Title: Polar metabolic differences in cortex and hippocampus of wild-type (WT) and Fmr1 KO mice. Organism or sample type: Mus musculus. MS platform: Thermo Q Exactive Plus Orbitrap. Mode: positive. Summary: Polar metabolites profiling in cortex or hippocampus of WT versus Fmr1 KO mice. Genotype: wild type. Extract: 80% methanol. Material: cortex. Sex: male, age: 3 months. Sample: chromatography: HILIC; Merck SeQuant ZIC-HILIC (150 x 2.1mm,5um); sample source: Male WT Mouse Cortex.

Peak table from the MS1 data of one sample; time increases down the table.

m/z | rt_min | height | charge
224.914 | 0.17 | 4.5e5 | -
92.037 | 0.17 | 4.3e5 | -
105.954 | 0.17 | 3.8e5 | -
226.912 | 0.17 | 3.3e5 | -
284.331 | 0.17 | 3.1e4 | -
278.038 | 0.20 | 4.9e5 | -
168.069 | 0.20 | 4.7e5 | -
236.028 | 0.20 | 2.3e5 | -
274.097 | 0.20 | 2.2e5 | -
280.036 | 0.20 | 2.2e5 | -
382.041 | 0.20 | 1.6e5 | -
129.048 | 0.20 | 1.4e5 | -
158.083 | 0.20 | 1.4e5 | -
105.111 | 0.20 | 1.3e5 | -
153.102 | 0.20 | 3.6e4 | -
301.141 | 0.20 | 3.0e4 | -
162.091 | 0.20 | 2.5e4 | -
170.154 | 0.22 | 2.4e4 | -
250.093 | 0.24 | 5.3e4 | -
140.070 | 0.24 | 3.6e4 | -
226.107 | 0.24 | 2.7e4 | -
191.111 | 0.24 | 2.6e4 | -
117.066 | 0.24 | 2.3e4 | -
215.094 | 0.27 | 3.6e4 | -
121.065 | 0.27 | 3.3e4 | -
163.087 | 0.27 | 3.1e4 | -
212.128 | 0.27 | 3.1e4 | -
195.113 | 0.27 | 2.5e4 | -
235.169 | 0.27 | 2.3e4 | -
198.124 | 0.27 | 2.0e4 | -
118.082 | 0.29 | 5.4e4 | -
219.185 | 0.29 | 3.8e4 | -
144.066 | 0.29 | 2.9e4 | -
137.096 | 0.29 | 2.7e4 | -
232.083 | 0.32 | 4.6e4 | -
115.123 | 0.32 | 3.7e4 | -
138.128 | 0.32 | 3.4e4 | -
173.156 | 0.32 | 3.2e4 | -
137.082 | 0.32 | 3.1e4 | -
137.065 | 0.32 | 2.8e4 | -
332.185 | 0.32 | 2.2e4 | -
93.070 | 0.34 | 2.3e4 | -
278.038 | 0.37 | 5.1e5 | -
183.186 | 0.37 | 4.3e5 | -
435.167 | 0.37 | 3.9e5 | -
423.130 | 0.37 | 3.1e5 | -
290.074 | 0.37 | 2.7e5 | -
236.027 | 0.37 | 2.6e5 | -
105.954 | 0.37 | 2.5e5 | -
191.085 | 0.37 | 2.5e5 | -
369.083 | 0.37 | 2.4e5 | -
280.036 | 0.37 | 2.3e5 | -
411.094 | 0.37 | 2.2e5 | -
381.120 | 0.37 | 2.0e5 | -
229.170 | 0.37 | 1.4e5 | -
371.081 | 0.37 | 1.3e5 | -
327.073 | 0.37 | 1.2e5 | -
425.128 | 0.37 | 1.2e5 | -
274.097 | 0.37 | 1.2e5 | -
158.083 | 0.37 | 1.2e5 | -
238.026 | 0.37 | 1.1e5 | -
127.123 | 0.37 | 8.6e4 | -
204.051 | 0.37 | 7.7e4 | -
245.164 | 0.37 | 7.4e4 | -
118.082 | 0.37 | 5.8e4 | -
171.157 | 0.37 | 5.7e4 | -
161.107 | 0.37 | 5.0e4 | -
201.138 | 0.37 | 4.4e4 | -
156.081 | 0.37 | 4.2e4 | -
160.076 | 0.37 | 3.8e4 | -
211.126 | 0.37 | 3.6e4 | -
203.184 | 0.37 | 3.6e4 | -
176.143 | 0.37 | 2.9e4 | -
110.097 | 0.37 | 2.7e4 | -
103.956 | 0.39 | 4.4e5 | -
226.913 | 0.39 | 1.3e5 | -
132.077 | 0.39 | 2.1e4 | -
224.914 | 0.41 | 1.9e5 | -
212.105 | 0.41 | 5.3e4 | -
95.050 | 0.41 | 3.5e4 | -
88.079 | 0.41 | 3.0e4 | -
195.138 | 0.41 | 2.6e4 | -
86.061 | 0.49 | 4.9e5 | -
87.100 | 0.49 | 5.1e4 | -
103.087 | 0.49 | 2.9e4 | -
382.876 | 0.49 | 2.5e4 | -
183.070 | 0.51 | 2.0e4 | -
225.123 | 0.54 | 2.4e4 | -
212.033 | 0.56 | 3.5e4 | -
267.195 | 0.56 | 2.5e4 | -
327.253 | 0.56 | 2.3e4 | -
145.097 | 0.56 | 2.2e4 | -
158.083 | 0.59 | 1.0e5 | -
82.014 | 0.59 | 2.7e4 | -
86.061 | 0.61 | 4.9e5 | -
163.098 | 0.63 | 2.8e4 | -
173.081 | 0.66 | 2.9e4 | -
115.063 | 0.66 | 2.3e4 | -
134.118 | 0.66 | 2.2e4 | -
136.022 | 0.68 | 4.0e5 | -
